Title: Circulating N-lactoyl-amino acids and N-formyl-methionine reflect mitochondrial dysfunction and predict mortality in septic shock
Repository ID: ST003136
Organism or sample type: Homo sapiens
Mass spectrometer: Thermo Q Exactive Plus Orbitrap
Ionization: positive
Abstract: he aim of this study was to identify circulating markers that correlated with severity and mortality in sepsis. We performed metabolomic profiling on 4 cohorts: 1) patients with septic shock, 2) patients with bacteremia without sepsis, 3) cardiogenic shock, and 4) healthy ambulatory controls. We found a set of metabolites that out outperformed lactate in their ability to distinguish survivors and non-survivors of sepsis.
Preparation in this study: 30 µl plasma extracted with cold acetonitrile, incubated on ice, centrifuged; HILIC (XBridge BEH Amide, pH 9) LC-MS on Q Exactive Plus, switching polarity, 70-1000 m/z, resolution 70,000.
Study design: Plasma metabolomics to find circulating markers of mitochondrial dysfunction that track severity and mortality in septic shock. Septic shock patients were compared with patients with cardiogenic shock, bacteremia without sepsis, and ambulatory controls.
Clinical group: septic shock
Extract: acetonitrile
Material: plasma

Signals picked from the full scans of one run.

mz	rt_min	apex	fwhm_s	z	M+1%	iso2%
454.832	5.44	1.7e5	7	-	-	-
534.824	5.44	1.6e5	12	-	-	-
552.809	5.44	1.6e5	6	-	-	-
182.058	5.44	1.5e5	6	-	-	-
619.271	5.44	1.5e5	7	-	-	-
982.654	5.44	1.4e5	10	-	-	-
184.074	5.44	1.3e5	5	-	-	-
74.083	5.44	1.3e5	5	-	-	-
476.763	5.44	1.2e5	6	-	-	-
626.750	5.44	1.2e5	16	-	-	-
246.946	5.44	1.1e5	7	-	-	-
318.878	5.46	1.2e6	13	1	8	27
960.692	5.46	1.1e6	7	1	38	97
584.814	5.46	1.1e6	8	-	-	-
122.925	5.46	9.6e5	16	-	-	-
920.756	5.46	8.0e5	7	1	25	77
716.747	5.46	8.0e5	6	1	60	23
512.874	5.46	6.0e5	8	-	-	-
294.880	5.46	6.0e5	15	-	-	-
513.054	5.46	5.7e5	5	-	-	-
728.801	5.46	5.5e5	8	-	-	-
785.703	5.46	5.5e5	5	1	60	-
814.723	5.46	4.8e5	7	-	-	-
804.671	5.46	4.6e5	14	1	52	79
834.691	5.46	4.3e5	6	1	67	52
617.772	5.46	4.1e5	12	-	-	-
632.781	5.46	4.1e5	17	-	-	-
815.722	5.46	4.1e5	6	1	49	-
736.715	5.46	3.9e5	7	1	69	-
964.680	5.46	3.7e5	8	-	-	-
474.802	5.46	3.2e5	15	-	-	-
768.732	5.46	3.1e5	6	-	-	-
902.650	5.46	3.0e5	9	-	-	-
109.917	5.46	3.0e5	16	-	-	-
813.725	5.46	3.0e5	8	-	-	-
416.895	5.46	2.9e5	12	-	-	-
79.990	5.46	2.6e5	19	-	-	-
933.666	5.46	2.5e5	5	-	-	-
904.643	5.46	2.5e5	6	-	-	-
612.809	5.46	2.5e5	7	-	-	-
176.865	5.46	2.3e5	19	-	-	-
222.900	5.46	2.3e5	9	-	-	-
911.702	5.46	2.2e5	5	-	-	-
932.669	5.46	2.1e5	5	-	-	-
756.682	5.46	2.1e5	5	-	-	-
708.692	5.46	2.0e5	13	-	-	-
114.893	5.46	2.0e5	19	-	-	-
80.532	5.46	1.9e5	6	-	-	-
667.262	5.46	1.9e5	5	-	-	-
588.751	5.46	1.9e5	9	-	-	-
124.923	5.46	1.5e5	19	-	-	-
121.916	5.46	1.3e5	12	-	-	-
138.931	5.46	1.2e5	12	-	-	-
490.834	5.46	1.2e5	8	-	-	-
952.635	5.46	1.1e5	6	-	-	-
388.860	5.48	8.8e5	14	-	-	-
194.905	5.48	8.1e5	15	-	-	-
220.902	5.48	7.6e5	13	-	-	-
112.896	5.48	7.5e5	14	-	-	-
432.851	5.48	5.4e5	13	-	-	-
586.812	5.48	5.1e5	8	-	-	-
376.825	5.48	5.1e5	13	-	-	-
532.806	5.48	5.0e5	9	-	-	-
768.713	5.48	4.9e5	7	-	-	-
638.738	5.48	4.9e5	6	1	57	-
695.783	5.48	4.8e5	9	-	-	-
670.758	5.48	4.8e5	7	-	-	-
715.748	5.48	4.5e5	8	-	-	-
826.777	5.48	4.4e5	8	-	-	-
767.739	5.48	3.8e5	8	-	-	-
608.718	5.48	3.7e5	17	-	-	-
696.780	5.48	3.5e5	9	1	71	-
668.260	5.48	3.1e5	5	-	-	-
236.903	5.48	3.0e5	14	-	-	-
717.247	5.48	2.9e5	5	-	-	-
572.780	5.48	2.8e5	13	-	-	-
390.858	5.48	2.7e5	8	-	-	-
912.699	5.48	2.6e5	6	-	-	-
866.691	5.48	2.4e5	14	-	-	-
646.793	5.48	2.4e5	6	-	-	-
924.752	5.48	2.4e5	5	-	-	-
83.222	5.48	2.4e5	12	-	-	-
315.879	5.48	2.4e5	13	-	-	-
179.877	5.48	2.1e5	19	-	-	-
612.849	5.48	2.1e5	7	-	-	-
136.071	5.48	2.0e5	8	-	-	-
214.084	5.48	2.0e5	6	-	-	-
722.725	5.48	1.8e5	13	-	-	-
650.785	5.48	1.6e5	10	-	-	-
182.888	5.48	1.4e5	7	-	-	-
176.954	5.48	1.2e5	8	-	-	-
180.966	5.48	1.0e5	8	-	-	-
138.933	5.50	3.4e5	16	-	-	-
416.855	5.50	1.8e5	13	-	-	-
86.909	5.50	1.7e5	19	-	-	-
138.993	5.50	8.5e4	9	-	-	-
404.866	5.52	1.2e6	7	-	-	-
502.842	5.52	7.0e5	5	-	-	-
77.927	5.52	6.3e5	16	-	-	-
132.066	5.52	5.6e5	7	-	-	-
121.923	5.52	4.9e5	17	-	-	-
758.839	5.52	4.8e5	6	-	-	-
136.949	5.52	4.7e5	16	-	-	-
136.922	5.52	4.5e5	6	-	-	-
894.750	5.52	4.2e5	5	-	-	-
207.978	5.52	4.2e5	6	-	-	-
854.815	5.52	4.2e5	6	-	-	-
136.959	5.52	3.7e5	13	-	-	-
753.828	5.52	3.7e5	5	-	-	-
84.911	5.52	3.6e5	17	-	-	-
562.863	5.52	3.5e5	6	-	-	-
798.770	5.52	3.5e5	3	-	-	-
172.973	5.52	2.9e5	5	-	-	-
896.746	5.52	2.9e5	5	-	-	-
992.726	5.52	2.4e5	5	-	-	-
755.828	5.52	2.2e5	5	-	-	-
235.038	5.52	2.1e5	8	-	-	-
793.761	5.52	2.0e5	7	-	-	-
732.764	5.52	2.0e5	5	-	-	-
597.807	5.52	2.0e5	8	-	-	-
683.775	5.52	1.9e5	5	-	-	-
332.927	5.52	1.7e5	13	-	-	-
731.765	5.52	1.7e5	5	-	-	-
234.877	5.52	1.5e5	14	-	-	-
333.097	5.52	1.5e5	7	-	-	-
406.845	5.52	1.5e5	8	-	-	-
588.810	5.52	1.4e5	8	-	-	-
278.848	5.52	1.3e5	12	-	-	-
234.959	5.52	1.2e5	10	-	-	-
295.980	5.54	1.3e6	5	-	-	-
393.957	5.54	1.2e6	5	-	-	-
224.943	5.54	1.0e6	5	-	-	-
690.898	5.54	1.0e6	5	-	-	-
319.910	5.54	8.9e5	5	-	-	-
687.888	5.54	8.4e5	5	-	-	-
592.921	5.54	8.4e5	5	-	-	-
756.838	5.54	7.9e5	6	-	-	-
589.911	5.54	6.8e5	5	-	-	-
494.944	5.54	6.4e5	5	-	-	-
401.856	5.54	6.0e5	5	-	-	-
491.934	5.54	5.5e5	5	-	-	-
698.797	5.54	5.1e5	5	-	-	-
324.918	5.54	5.0e5	6	-	-	-
366.911	5.54	4.6e5	5	-	-	-
221.933	5.54	4.5e5	6	-	-	-
368.926	5.54	4.3e5	6	-	-	-
406.864	5.54	4.2e5	6	-	-	-
395.955	5.54	4.0e5	5	-	-	-
306.889	5.54	4.0e5	6	-	-	-
796.774	5.54	3.9e5	6	-	-	-
600.819	5.54	3.5e5	5	-	-	-
564.881	5.54	3.0e5	6	-	-	-
499.833	5.54	2.7e5	7	-	-	-
518.874	5.54	2.6e5	6	-	-	-
662.860	5.54	2.5e5	5	-	-	-
464.887	5.54	2.4e5	6	-	-	-
504.841	5.54	2.3e5	5	-	-	-
420.897	5.54	2.2e5	6	-	-	-
321.908	5.54	2.0e5	5	-	-	-
856.813	5.54	1.9e5	5	-	-	-
303.879	5.54	1.8e5	5	-	-	-
633.788	5.54	1.3e5	8	-	-	-
176.796	5.54	1.3e5	16	-	-	-
96.934	5.54	9.4e4	17	-	-	-
952.790	5.54	8.6e4	6	-	-	-
176.869	5.56	7.7e5	15	-	-	-
234.930	5.56	6.9e5	8	-	-	-
136.886	5.56	4.5e5	14	-	-	-
138.934	5.56	3.9e5	16	-	-	-
338.002	5.56	3.4e5	3	-	-	-
136.995	5.56	2.8e5	7	-	-	-
234.795	5.56	1.6e5	13	-	-	-
559.853	5.56	1.6e5	7	-	-	-
533.829	5.56	9.8e4	12	-	-	-
208.048	5.58	1.3e6	12	1	8	-
308.984	5.58	9.2e5	5	-	-	-
152.022	5.58	9.1e5	5	-	-	-
403.942	5.58	8.6e5	5	-	-	-
441.958	5.58	7.2e5	5	-	-	-
213.006	5.58	5.5e5	5	-	-	-
176.884	5.58	4.9e5	10	-	-	-
539.935	5.58	4.2e5	5	-	-	-
175.050	5.58	4.2e5	5	-	-	-
245.053	5.58	3.7e5	7	-	-	-
345.979	5.58	3.2e5	8	-	-	-
473.807	5.58	1.9e5	13	-	-	-
140.918	5.58	1.8e5	19	-	-	-
275.856	5.58	1.3e5	17	-	-	-
123.920	5.58	8.7e4	15	-	-	-
630.781	5.60	7.2e5	8	-	-	-
428.795	5.60	4.1e5	19	-	-	-
241.095	5.60	1.7e5	7	-	-	-
510.741	5.60	1.7e5	19	-	-	-
672.718	5.60	1.3e5	6	-	-	-
180.871	5.62	1.2e6	19	-	-	-
503.055	5.62	1.2e6	5	-	-	-
374.809	5.62	1.2e6	19	-	-	-
472.785	5.62	1.0e6	17	-	-	-
138.919	5.62	1.0e6	20	-	-	-
189.100	5.62	6.2e5	3	-	-	-
339.138	5.62	6.0e5	3	-	-	-
182.058	5.62	5.2e5	3	-	-	-
332.817	5.62	5.1e5	19	-	-	-
376.806	5.62	4.0e5	19	-	-	-
668.737	5.62	4.0e5	8	1	40	-
766.711	5.62	3.9e5	8	-	-	-
351.069	5.62	3.1e5	5	-	-	-
610.716	5.62	2.1e5	17	-	-	-
434.829	5.62	1.5e5	17	-	-	-
534.786	5.62	1.4e5	5	-	-	-
235.040	5.62	1.1e5	5	-	-	-
396.022	5.63	1.3e6	5	-	-	-
493.999	5.63	6.5e5	5	-	-	-
210.122	5.63	4.6e5	7	-	-	-
276.928	5.63	4.5e5	5	-	-	-
412.764	5.63	4.1e5	8	-	-	-
474.764	5.63	4.0e5	7	-	-	-
474.783	5.63	3.7e5	19	-	-	-
300.043	5.63	3.5e5	5	-	-	-
632.759	5.63	3.3e5	7	-	-	-
118.061	5.63	2.4e5	5	-	-	-
201.066	5.63	2.4e5	6	-	-	-
98.926	5.63	1.9e5	20	-	-	-
670.716	5.63	1.9e5	19	-	-	-
572.741	5.63	1.6e5	6	-	-	-
251.019	5.63	1.6e5	5	-	-	-
338.850	5.63	1.2e5	7	-	-	-
574.720	5.63	1.0e5	6	-	-	-
770.672	5.63	8.0e4	5	-	-	-
314.787	5.65	1.1e6	7	-	-	-
178.951	5.65	8.5e5	6	-	-	-
376.788	5.65	5.9e5	6	-	-	-
316.785	5.65	4.1e5	6	-	-	-
175.108	5.65	3.4e5	5	-	-	-
293.954	5.65	3.4e5	5	-	-	-
234.840	5.65	2.7e5	10	-	-	-
391.931	5.65	2.2e5	5	-	-	-
213.063	5.65	2.1e5	5	-	-	-
414.762	5.65	1.8e5	13	-	-	-
634.741	5.65	1.7e5	5	-	-	-
201.044	5.65	9.0e4	6	-	-	-
232.842	5.67	9.5e5	8	-	-	-
102.055	5.67	9.1e5	6	-	-	-
276.832	5.67	8.1e5	7	-	-	-
242.079	5.67	6.4e5	5	-	-	-
172.166	5.67	5.6e5	5	-	-	-
74.060	5.67	5.0e5	5	-	-	-
163.110	5.67	3.6e5	5	-	-	-
278.830	5.67	3.1e5	6	-	-	-
378.786	5.67	2.6e5	6	-	-	-
476.762	5.67	1.8e5	7	-	-	-
84.044	5.67	1.6e5	6	-	-	-
672.695	5.67	1.3e5	5	-	-	-
100.076	5.67	9.5e4	8	-	-	-
355.012	5.69	7.3e5	5	-	-	-
132.102	5.69	6.1e5	4	-	-	-
161.128	5.69	1.8e5	6	-	-	-
99.055	5.69	1.1e5	7	-	-	-
274.910	5.71	8.0e5	6	-	-	-
125.021	5.71	7.5e5	9	-	-	-
84.081	5.71	7.2e5	7	-	-	-
203.176	5.71	5.4e5	6	-	-	-
414.897	5.71	4.3e5	7	-	-	-
144.102	5.71	3.5e5	3	-	-	-
142.045	5.71	3.4e5	6	-	-	-
122.964	5.73	1.3e6	5	-	-	-
291.128	5.73	1.2e6	7	-	-	-
257.143	5.73	9.1e5	5	-	-	-
419.039	5.73	8.9e5	3	-	-	-
282.071	5.73	8.9e5	6	-	-	-
134.019	5.73	8.4e5	6	-	-	-
439.160	5.73	5.2e5	8	-	-	-
192.074	5.73	4.5e5	7	-	-	-
310.931	5.73	4.4e5	5	-	-	-
406.968	5.73	3.3e5	6	-	-	-
244.006	5.75	1.3e6	5	-	-	-
718.948	5.75	1.3e6	6	-	-	-
448.015	5.75	1.1e6	5	-	-	-
628.958	5.75	1.0e6	8	-	-	-
534.975	5.75	1.0e6	8	-	-	-
587.956	5.75	9.9e5	9	-	-	-
391.980	5.75	8.4e5	5	-	-	-
301.990	5.75	7.3e5	5	-	-	-
147.022	5.75	7.2e5	33	-	-	-
78.046	5.75	7.2e5	6	-	-	-
186.983	5.75	7.0e5	20	-	-	-
710.961	5.75	6.9e5	8	-	-	-
792.964	5.75	6.6e5	11	-	-	-
858.993	5.75	6.5e5	7	-	-	-
307.971	5.75	5.8e5	5	-	-	-
328.035	5.75	5.6e5	5	-	-	-
357.157	5.75	5.6e5	7	-	-	-
301.035	5.75	5.6e5	7	-	-	-
640.939	5.75	4.8e5	7	-	-	-
612.021	5.75	4.5e5	6	-	-	-
517.935	5.75	4.5e5	7	-	-	-
833.965	5.75	4.4e5	10	-	-	-
299.983	5.75	4.3e5	5	-	-	-
722.942	5.75	4.2e5	6	-	-	-
246.033	5.75	4.0e5	6	-	-	-
165.100	5.75	3.9e5	5	-	-	-
940.994	5.75	3.4e5	7	-	-	-
588.479	5.75	3.3e5	5	-	-	-
76.039	5.75	3.2e5	5	-	-	-
270.956	5.75	2.9e5	5	-	-	-
298.025	5.75	2.7e5	6	-	-	-
614.028	5.77	1.2e6	6	-	-	-
104.987	5.77	9.7e5	9	-	-	-
366.012	5.77	9.7e5	5	-	-	-
530.018	5.77	8.0e5	6	-	-	-
555.986	5.77	7.9e5	5	-	-	-
473.983	5.77	7.7e5	5	-	-	-
696.031	5.77	7.6e5	6	-	-	-
202.006	5.77	7.3e5	5	-	-	-
637.989	5.77	6.3e5	5	-	-	-
778.033	5.77	5.9e5	5	-	-	-
251.983	5.77	5.8e5	31	-	-	-
535.497	5.77	5.6e5	6	-	-	-
576.499	5.77	5.0e5	6	-	-	-
241.998	5.77	4.8e5	5	-	-	-
664.998	5.77	2.9e5	30	-	-	-
804.945	5.77	2.9e5	9	-	-	-
75.444	5.79	1.0e6	7	-	-	-
616.978	5.79	9.0e5	9	-	-	-
104.982	5.79	4.6e5	10	-	-	-
617.479	5.79	2.9e5	6	-	-	-
802.020	5.81	1.0e6	9	-	-	-
657.979	5.81	9.2e5	9	-	-	-
505.954	5.81	7.1e5	7	-	-	-
739.983	5.81	6.4e5	9	2	52	-
679.514	5.81	5.4e5	13	-	-	-
599.937	5.81	3.8e5	8	-	-	-
763.943	5.81	3.6e5	7	-	-	-
658.481	5.81	2.9e5	8	-	-	-
430.103	5.81	2.9e5	7	-	-	-
728.003	5.81	2.6e5	5	-	-	-
635.983	5.81	1.6e5	6	-	-	-
878.961	5.83	1.3e6	14	-	-	-
638.012	5.83	1.2e6	9	-	-	-
720.016	5.83	1.2e6	11	2	60	-
568.992	5.83	9.2e5	13	-	-	-
105.028	5.83	7.6e5	10	-	-	-
351.019	5.83	7.0e5	9	-	-	-
698.981	5.83	6.7e5	9	-	-	-
814.500	5.83	6.6e5	11	-	-	-
269.145	5.83	5.8e5	8	-	-	-
268.849	5.83	5.7e5	16	-	-	-
978.005	5.83	5.1e5	11	-	-	-
908.483	5.83	4.9e5	17	-	-	-
515.047	5.83	4.6e5	17	-	-	-
937.504	5.83	4.5e5	13	2	67	-
751.963	5.83	4.2e5	9	-	-	-
638.513	5.83	3.9e5	11	-	-	-
874.966	5.83	3.9e5	8	-	-	-
187.080	5.83	3.7e5	13	-	-	-
436.012	5.83	3.2e5	14	-	-	-
569.494	5.83	3.0e5	13	-	-	-
978.506	5.83	2.6e5	7	-	-	-
253.974	5.83	2.3e5	7	-	-	-
855.000	5.85	1.2e6	11	1	28	-
269.018	5.85	1.2e6	32	-	-	-
896.003	5.85	1.1e6	9	-	-	-
744.477	5.85	1.1e6	13	-	-	-
732.498	5.85	1.1e6	14	2	49	-
527.991	5.85	1.1e6	9	-	-	-
75.444	5.85	1.1e6	9	-	-	-
785.479	5.85	1.0e6	15	-	-	-
763.021	5.85	9.3e5	10	-	-	-
937.003	5.85	8.5e5	9	1	35	-
773.499	5.85	8.3e5	11	2	51	-
268.975	5.85	8.1e5	31	-	-	-
884.021	5.85	7.4e5	7	2	74	-
949.486	5.85	6.3e5	7	2	118	-
433.035	5.85	6.3e5	15	-	-	-
761.519	5.85	5.7e5	8	-	-	-
78.107	5.85	5.5e5	13	-	-	-
500.992	5.85	5.1e5	31	-	-	-
514.967	5.85	5.0e5	14	-	-	-
843.521	5.85	4.6e5	10	-	-	-
891.443	5.85	4.3e5	9	-	-	-
868.989	5.85	3.7e5	9	-	-	-
93.667	5.85	3.5e5	13	-	-	-
333.139	5.87	1.2e6	5	-	-	-
432.973	5.87	9.0e5	31	-	-	-
350.984	5.87	8.5e5	31	-	-	-
360.150	5.87	8.3e5	5	-	-	-
838.461	5.87	7.9e5	11	-	-	-
128.948	5.87	7.7e5	14	-	-	-
867.482	5.87	7.2e5	9	-	-	-
486.488	5.87	6.1e5	14	2	37	-
966.024	5.87	4.8e5	10	-	-	-
989.984	5.87	4.7e5	8	2	65	-
517.990	5.87	4.4e5	31	-	-	-
802.520	5.87	4.3e5	13	-	-	-
786.985	5.87	4.2e5	13	-	-	-
524.952	5.87	2.0e5	9	-	-	-
351.024	5.88	9.2e5	32	-	-	-
336.986	5.88	8.6e5	31	-	-	-
90.977	5.88	6.7e5	33	-	-	-
268.852	5.88	5.9e5	9	-	-	-
